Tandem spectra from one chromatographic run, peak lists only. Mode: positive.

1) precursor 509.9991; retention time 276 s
507.4981 | 30;
361.0148 | 19;
358.2977 | 19;
305.1678 | 18;
291.1071 | 22;
259.8169 | 18;
191.1314 | 27;
180.1033 | 18;
177.1133 | 50;
147.1003 | 34;
133.0866 | 41;
117.0917 | 25;
103.0759 | 100;
89.0603 | 67

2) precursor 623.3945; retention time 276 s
623.3989 | 100;
564.2178 | 6;
539.9933 | 10;
510.5028 | 4;
477.9962 | 5;
455.8941 | 6;
342.3580 | 5;
304.3674 | 6;
283.1021 | 6;
231.9489 | 4;
219.1243 | 4;
133.0851 | 5;
103.0745 | 6;
89.0743 | 7

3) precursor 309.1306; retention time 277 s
309.1313 | 100;
307.2303 | 11;
267.1154 | 8;
266.9516 | 17;
263.8848 | 15;
251.9160 | 10;
226.0758 | 9;
206.8816 | 15;
203.9146 | 15;
197.9124 | 11;
194.9375 | 9;
181.0085 | 9;
123.0819 | 13;
101.0930 | 13

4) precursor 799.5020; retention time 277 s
799.5031 | 100;
796.5513 | 3;
795.5505 | 3;
762.8847 | 2;
734.1409 | 2;
618.3879 | 2;
600.7511 | 2;
565.4910 | 2;
563.2604 | 2;
535.2368 | 2;
530.0726 | 2;
509.8003 | 2;
277.1100 | 2;
133.0887 | 2

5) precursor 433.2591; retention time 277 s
433.2591 | 100;
430.7806 | 9;
417.2357 | 10;
373.2181 | 10;
282.2105 | 9;
245.1332 | 10;
238.1471 | 8;
205.1398 | 15;
161.1157 | 21;
147.0947 | 9;
133.0869 | 17;
117.0934 | 12;
103.0756 | 40;
87.0786 | 8

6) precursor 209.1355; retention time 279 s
209.1366 | 100;
204.1248 | 7;
202.2082 | 28;
201.1330 | 16;
200.2521 | 25;
200.1301 | 88;
195.0203 | 33;
193.1403 | 22;
192.9818 | 25;
192.1262 | 7;
191.1212 | 29;
177.0718 | 15;
173.1321 | 18;
153.9825 | 26

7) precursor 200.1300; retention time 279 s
191.1201 | 100;
183.1666 | 20;
183.0135 | 42;
181.1264 | 34;
159.9687 | 47;
137.0921 | 39;
128.0001 | 35

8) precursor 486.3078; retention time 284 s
486.3045 | 100;
484.3035 | 17;
297.1893 | 22;
279.8839 | 19;
210.1083 | 17;
191.1282 | 24;
189.0448 | 17;
181.1038 | 17;
177.1109 | 52;
147.1007 | 48;
133.0874 | 66;
117.0906 | 58;
103.0762 | 89;
89.0575 | 29

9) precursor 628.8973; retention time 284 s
628.8990 | 100;
626.9224 | 20;
522.9480 | 20;
328.1701 | 18;
316.7179 | 18;
310.2015 | 21;
277.2112 | 22;
235.1586 | 17;
177.1110 | 33;
161.1176 | 26;
154.1271 | 21;
147.0994 | 35;
117.0888 | 44;
103.0749 | 43

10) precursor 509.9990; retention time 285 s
407.5002 | 14;
390.8904 | 13;
244.9026 | 11;
237.1783 | 14;
221.1395 | 15;
209.1343 | 10;
200.1248 | 11;
192.1330 | 10;
187.1210 | 11;
147.1058 | 14;
133.0851 | 32;
129.1018 | 13;
117.0894 | 15;
103.0752 | 100

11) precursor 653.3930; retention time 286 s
653.3920 | 100;
651.4137 | 28;
650.9039 | 21;
650.3881 | 22;
567.1779 | 16;
430.3315 | 16;
416.7780 | 21;
393.8362 | 14;
356.2042 | 14;
237.1737 | 19;
177.1111 | 29;
161.1152 | 26;
147.1033 | 25;
103.0744 | 21

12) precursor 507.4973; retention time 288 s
507.5029 | 100;
505.8828 | 32;
498.5007 | 80;
460.8132 | 32;
448.7735 | 30;
416.1413 | 43;
404.4874 | 31;
402.2626 | 32;
334.8598 | 32;
304.3773 | 38;
249.0721 | 28;
246.9247 | 31;
214.1213 | 33;
203.1382 | 38

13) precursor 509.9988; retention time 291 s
508.3065 | 21;
508.2247 | 34;
507.9925 | 15;
507.8245 | 17;
507.8000 | 16;
507.4890 | 41;
507.3051 | 54;
506.8071 | 100;
481.5012 | 15;
317.2867 | 18;
307.1705 | 21;
263.8529 | 18;
173.0711 | 18;
147.1000 | 35

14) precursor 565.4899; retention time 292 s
565.4902 | 79;
563.3528 | 5;
548.3312 | 4;
390.3655 | 4;
381.2458 | 4;
295.2416 | 18;
294.2398 | 100;
286.0560 | 4;
177.1094 | 4;
161.1147 | 10;
147.1022 | 7;
133.0845 | 7;
117.0923 | 18;
103.0763 | 27

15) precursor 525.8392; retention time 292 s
525.8327 | 72;
523.3568 | 19;
347.2053 | 13;
315.1897 | 13;
249.1736 | 18;
199.0944 | 15;
191.1284 | 25;
177.1119 | 17;
161.1182 | 25;
147.1020 | 42;
133.0870 | 38;
117.0916 | 86;
103.0752 | 100;
89.0602 | 33

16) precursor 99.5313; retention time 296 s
97.0274 | 21;
88.0225 | 100;
79.0194 | 36

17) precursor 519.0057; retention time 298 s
517.3144 | 42;
508.0101 | 36;
507.4966 | 100;
498.4940 | 77;
474.4987 | 25;
464.0151 | 31;
399.8519 | 20;
399.2286 | 21;
365.7085 | 20;
310.9190 | 20;
237.1523 | 21;
177.1121 | 57;
175.0932 | 20;
133.0869 | 26

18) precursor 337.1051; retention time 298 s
337.1082 | 100;
335.2995 | 9;
335.2171 | 33;
335.1826 | 10;
316.9013 | 11;
306.9058 | 11;
303.1566 | 9;
248.1267 | 16;
227.0650 | 10;
197.1572 | 9;
179.0578 | 15;
165.1702 | 10;
161.0141 | 12;
145.0997 | 12

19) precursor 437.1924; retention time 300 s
437.1981 | 100;
419.3543 | 24;
419.0832 | 17;
409.1490 | 22;
379.1343 | 19;
369.8090 | 19;
351.3273 | 16;
333.8282 | 22;
310.8197 | 27;
302.9323 | 26;
298.3229 | 15;
265.0054 | 24;
180.0680 | 20;
126.9972 | 18

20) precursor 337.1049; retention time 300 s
337.1021 | 100;
335.2239 | 7;
329.8801 | 12;
318.9501 | 7;
301.0954 | 15;
299.0116 | 11;
292.8804 | 6;
282.8750 | 8;
275.8216 | 7;
259.1864 | 6;
242.1476 | 8;
227.0541 | 6;
136.0521 | 11;
136.0069 | 6

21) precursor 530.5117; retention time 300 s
519.0012 | 50;
518.9598 | 56;
498.4961 | 76;
479.2917 | 47;
479.2555 | 43;
460.8009 | 47;
436.9271 | 51;
416.2409 | 44;
392.7631 | 57;
177.1220 | 44;
152.0593 | 51;
133.0870 | 100;
103.0759 | 81;
95.0108 | 43

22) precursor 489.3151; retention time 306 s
489.3222 | 20;
422.8895 | 19;
403.2260 | 21;
377.2229 | 18;
267.1753 | 20;
254.2481 | 23;
206.1444 | 19;
177.1143 | 45;
161.1145 | 44;
147.0988 | 56;
133.0839 | 25;
117.0899 | 100;
103.0746 | 30;
89.0584 | 49

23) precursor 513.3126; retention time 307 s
513.3111 | 100;
511.3342 | 9;
510.8382 | 12;
510.8051 | 10;
507.9944 | 10;
440.8541 | 6;
297.1846 | 5;
221.1429 | 6;
191.1312 | 5;
178.1205 | 9;
147.1016 | 10;
133.0854 | 18;
117.0921 | 16;
103.0773 | 8

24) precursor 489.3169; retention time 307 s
451.8284 | 21;
255.2543 | 20;
231.1504 | 24;
219.1560 | 25;
191.1286 | 26;
177.1134 | 55;
173.0964 | 23;
161.1193 | 43;
151.0830 | 24;
147.1001 | 59;
133.0873 | 53;
117.0928 | 79;
103.0752 | 100;
95.0479 | 25

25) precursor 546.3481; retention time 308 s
544.2880 | 24;
529.8037 | 22;
474.9407 | 27;
368.9691 | 21;
355.8687 | 26;
266.1525 | 29;
219.1113 | 26;
177.1147 | 57;
162.1066 | 25;
161.1170 | 34;
147.1014 | 70;
133.0823 | 80;
117.0918 | 100;
103.0747 | 32

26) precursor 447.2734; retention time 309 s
447.2761 | 100;
445.7593 | 11;
435.2511 | 13;
407.1344 | 12;
314.1919 | 12;
293.1332 | 9;
271.1496 | 14;
236.1122 | 13;
231.1114 | 14;
199.0872 | 10;
161.1197 | 10;
147.1001 | 11;
117.0894 | 10;
103.0760 | 10

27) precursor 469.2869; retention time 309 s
469.2891 | 100;
466.2817 | 19;
461.1186 | 11;
414.4766 | 11;
311.2098 | 14;
305.3790 | 10;
231.1430 | 14;
206.1532 | 12;
189.9385 | 10;
147.1036 | 13;
133.0907 | 14;
132.1143 | 12;
117.0898 | 11;
103.0751 | 15

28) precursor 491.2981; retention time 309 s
491.2924 | 100;
489.2827 | 19;
457.2140 | 22;
431.0867 | 23;
425.8223 | 21;
376.1655 | 23;
371.2343 | 24;
350.8079 | 19;
323.1286 | 19;
320.1835 | 18;
231.1412 | 31;
177.1112 | 35;
117.0886 | 42;
103.0747 | 57

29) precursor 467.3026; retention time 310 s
446.8565 | 63;
433.2368 | 61;
431.0150 | 65;
410.8366 | 100;
273.8911 | 66;
261.1739 | 61;
256.8783 | 63;
185.0063 | 70;
177.1111 | 82;
155.1083 | 70;
148.1127 | 74;
131.1103 | 61;
103.0794 | 76;
87.0798 | 71

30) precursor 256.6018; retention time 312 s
254.0980 | 69;
246.0927 | 10;
245.0948 | 100;
236.0877 | 71;
228.1030 | 18;
227.0831 | 31;
221.0267 | 9;
178.0564 | 35;
169.0507 | 31;
158.9984 | 16;
135.0790 | 38;
119.0866 | 11;
107.0856 | 21;
98.9743 | 13

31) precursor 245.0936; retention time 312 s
245.0927 | 50;
237.0856 | 19;
227.0788 | 44;
227.0577 | 30;
214.0789 | 18;
190.0768 | 23;
173.0181 | 37;
160.0456 | 22;
158.9961 | 21;
141.9953 | 17;
135.0816 | 100;
133.0442 | 21;
112.9879 | 24;
111.0216 | 19

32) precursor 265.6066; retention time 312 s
254.0996 | 49;
245.0948 | 100;
236.0860 | 27;
227.0822 | 14;
221.0381 | 17;
219.9196 | 14;
219.2213 | 13;
214.0719 | 28;
169.0493 | 33;
160.0460 | 36;
141.9863 | 16;
135.0813 | 63;
107.0857 | 21;
91.0537 | 14

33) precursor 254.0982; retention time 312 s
254.0990 | 38;
245.0931 | 100;
236.1797 | 12;
234.9534 | 21;
227.2504 | 15;
227.0826 | 13;
215.0717 | 17;
207.0021 | 13;
178.0540 | 24;
169.0500 | 35;
157.0483 | 17;
155.9951 | 12;
147.0396 | 22;
135.0789 | 40

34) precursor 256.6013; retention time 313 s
254.0923 | 29;
246.0951 | 27;
245.0907 | 44;
236.0924 | 100;
227.0806 | 19;
209.0478 | 36;
203.0224 | 29;
195.0658 | 23;
169.0515 | 31;
160.0466 | 18;
155.0049 | 25;
137.0620 | 26;
135.0817 | 59;
124.9883 | 19

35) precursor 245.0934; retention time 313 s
245.0973 | 100;
236.1972 | 53;
232.1526 | 57;
229.1566 | 61;
226.9872 | 38;
223.1528 | 70;
217.0777 | 35;
202.1420 | 43;
189.0494 | 60;
183.1436 | 70;
176.0679 | 43;
107.0807 | 61;
98.9771 | 70

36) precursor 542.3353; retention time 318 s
542.3352 | 100;
540.3475 | 3;
540.3237 | 3;
539.8567 | 10;
539.3270 | 6;
519.3113 | 3;
507.4982 | 4;
359.2014 | 3;
191.1241 | 3;
177.1105 | 8;
147.1043 | 7;
117.0918 | 11;
103.0766 | 7;
87.0800 | 4

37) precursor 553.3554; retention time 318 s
551.2962 | 32;
550.4669 | 25;
245.1504 | 31;
231.1436 | 26;
205.1432 | 52;
191.1292 | 66;
187.1157 | 30;
177.1158 | 48;
161.1179 | 53;
147.1023 | 80;
133.0830 | 65;
124.0815 | 25;
117.0914 | 66;
103.0747 | 100

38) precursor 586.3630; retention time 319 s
586.3604 | 100;
583.8843 | 18;
583.3451 | 7;
449.8469 | 4;
209.1266 | 11;
194.1270 | 4;
191.1274 | 10;
177.1131 | 4;
161.1175 | 4;
147.1012 | 9;
133.0849 | 9;
131.1038 | 5;
117.0921 | 13;
89.0584 | 8

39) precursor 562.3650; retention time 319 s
467.0174 | 27;
405.2547 | 28;
389.2202 | 28;
329.1944 | 26;
224.1304 | 30;
216.1315 | 31;
177.1173 | 55;
176.1389 | 36;
161.1188 | 45;
147.1013 | 57;
133.0838 | 39;
117.0895 | 100;
103.0756 | 57;
89.0586 | 27

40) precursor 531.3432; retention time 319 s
529.3411 | 18;
529.2908 | 29;
528.3149 | 17;
377.2032 | 16;
191.1255 | 30;
177.1130 | 32;
161.1158 | 38;
147.1010 | 62;
133.0875 | 60;
131.1056 | 42;
118.0959 | 15;
117.0913 | 78;
103.0754 | 100;
89.0606 | 28

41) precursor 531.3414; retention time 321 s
529.2993 | 14;
507.5001 | 22;
209.1400 | 12;
191.1293 | 16;
178.1171 | 17;
177.1122 | 13;
147.0977 | 19;
133.0830 | 12;
131.1059 | 33;
117.0890 | 22;
104.0811 | 11;
103.0753 | 100;
101.0582 | 16;
89.0582 | 13

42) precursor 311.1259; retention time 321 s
311.1275 | 100;
293.6771 | 5;
293.2104 | 6;
269.0578 | 3;
268.2607 | 16;
255.2089 | 6;
237.1479 | 6;
215.0711 | 5;
192.9990 | 3;
173.1189 | 6;
153.1274 | 8;
142.9402 | 35;
114.0956 | 7;
99.0806 | 5

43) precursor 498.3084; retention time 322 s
498.3102 | 100;
496.3059 | 8;
495.7902 | 9;
495.3048 | 16;
467.1369 | 8;
238.1548 | 10;
223.1396 | 11;
188.0895 | 7;
161.1192 | 9;
160.0782 | 10;
147.1008 | 25;
131.1089 | 7;
103.0782 | 13;
89.0617 | 15

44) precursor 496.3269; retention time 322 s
431.2567 | 51;
357.6999 | 30;
283.1767 | 38;
280.0705 | 28;
262.8076 | 30;
191.1275 | 60;
177.1156 | 39;
175.1355 | 49;
147.1019 | 79;
133.0869 | 86;
131.1078 | 31;
118.0924 | 29;
117.0913 | 100;
103.0744 | 81

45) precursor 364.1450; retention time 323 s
360.1452 | 58;
359.1430 | 90;
344.8755 | 27;
341.1295 | 100;
326.8695 | 24;
323.1188 | 30;
305.1053 | 27;
214.9809 | 55;
196.9773 | 51;
190.9555 | 72;
188.0948 | 29;
172.9377 | 35;
140.9209 | 25;
123.0778 | 28

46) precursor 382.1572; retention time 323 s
382.1598 | 55;
380.1115 | 13;
377.1512 | 51;
365.2365 | 13;
359.1448 | 88;
341.1309 | 100;
323.1175 | 14;
305.1109 | 20;
300.1165 | 13;
254.8875 | 14;
190.9512 | 32;
172.9500 | 23;
117.0142 | 13;
85.0982 | 15

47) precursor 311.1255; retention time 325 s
293.2079 | 22;
293.1792 | 39;
291.0840 | 64;
290.1686 | 39;
268.2611 | 100;
160.9452 | 45;
143.9345 | 35;
142.9396 | 100;
119.0866 | 50

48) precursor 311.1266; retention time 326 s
311.1256 | 100;
277.2124 | 6;
268.2638 | 17;
235.1958 | 9;
233.0643 | 6;
228.0799 | 8;
205.9192 | 9;
178.9531 | 7;
159.0763 | 7;
155.1812 | 8;
142.9448 | 6;
119.0842 | 6;
113.0782 | 11;
95.0831 | 9

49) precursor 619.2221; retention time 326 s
616.4235 | 45;
615.8875 | 100;
601.3154 | 45;
559.3308 | 40;
466.8042 | 59;
384.3279 | 46;
337.1065 | 73;
282.2144 | 50;
242.1638 | 42;
227.9258 | 50;
175.0897 | 46;
133.0866 | 61;
118.0973 | 51;
103.0728 | 79

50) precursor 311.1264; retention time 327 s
311.1295 | 100;
309.2036 | 22;
297.9053 | 26;
293.2235 | 37;
278.1318 | 13;
268.2536 | 16;
253.9439 | 15;
251.2017 | 18;
235.0959 | 13;
227.0773 | 27;
201.1059 | 21;
142.9369 | 27;
141.1660 | 18;
109.1035 | 16

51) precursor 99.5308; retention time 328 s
97.0299 | 52;
88.0223 | 100;
82.0127 | 39;
80.9902 | 46;
79.0171 | 89

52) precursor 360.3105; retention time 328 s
360.3090 | 100;
358.2878 | 17;
342.1371 | 12;
341.1297 | 31;
284.1542 | 10;
265.1398 | 9;
256.2497 | 9;
255.2302 | 60;
217.1405 | 9;
192.8831 | 9;
170.0351 | 14;
136.9121 | 11;
132.1009 | 17;
86.0600 | 10

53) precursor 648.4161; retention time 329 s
646.8699 | 33;
504.7002 | 25;
253.1581 | 27;
209.1250 | 39;
205.1422 | 53;
191.1282 | 72;
177.1138 | 48;
161.1190 | 29;
147.1008 | 58;
133.0851 | 42;
131.1056 | 55;
117.0922 | 80;
103.0750 | 100;
101.0594 | 36

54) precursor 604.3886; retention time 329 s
311.2019 | 24;
235.1532 | 30;
221.1372 | 19;
209.1334 | 21;
191.1241 | 21;
175.1360 | 19;
161.1138 | 54;
147.1012 | 92;
133.0827 | 61;
131.1049 | 46;
129.0908 | 26;
117.0913 | 100;
103.0760 | 70;
89.0564 | 35

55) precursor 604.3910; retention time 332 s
602.3417 | 63;
587.8328 | 27;
560.3531 | 27;
417.2740 | 27;
352.8361 | 26;
327.2827 | 28;
297.1877 | 26;
296.1859 | 27;
191.1335 | 37;
147.1008 | 32;
133.0857 | 35;
117.0919 | 100;
103.0759 | 80;
89.0591 | 92

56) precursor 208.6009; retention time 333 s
197.0933 | 100;
188.1866 | 31;
188.0826 | 39;
175.0998 | 32;
168.0740 | 17;
149.0095 | 19;
139.0398 | 31;
131.0947 | 27

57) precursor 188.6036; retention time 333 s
177.0952 | 100;
176.9796 | 12;
173.0525 | 10;
170.9655 | 9;
169.0028 | 13;
168.0959 | 23;
159.0837 | 23;
150.9910 | 31;
134.9492 | 11;
132.9811 | 16;
120.9847 | 13;
114.9706 | 10;
97.9906 | 10;
82.9791 | 14

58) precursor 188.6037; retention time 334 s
180.0954 | 6;
177.0950 | 87;
171.0727 | 35;
169.0029 | 25;
168.0911 | 100;
159.0865 | 36;
150.9867 | 26;
141.0713 | 34

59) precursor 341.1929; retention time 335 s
339.3078 | 14;
339.2540 | 100;
332.1209 | 14;
326.2422 | 9;
323.1879 | 8;
320.1325 | 14;
319.3972 | 11;
292.1584 | 14;
280.9070 | 8;
240.2281 | 10;
235.1586 | 10;
235.0975 | 14;
189.1153 | 18;
158.0759 | 18

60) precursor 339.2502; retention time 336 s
339.2477 | 100;
337.1513 | 6;
337.1048 | 22;
321.1392 | 11;
311.8779 | 17;
310.8685 | 14;
309.1377 | 12;
306.9099 | 8;
268.2647 | 9;
265.9606 | 9;
247.1703 | 8;
227.0599 | 12;
223.1988 | 12;
209.1184 | 9

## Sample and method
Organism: Homo sapiens
Acquired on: maXis
Sample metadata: extract: ethanol-water 1:1; material: facial skin swab; clinical group: healthy; method: C18 reverse phase, ESI positive, maXis
Study: Shiseido skin samples
Tags: skin, beauty products
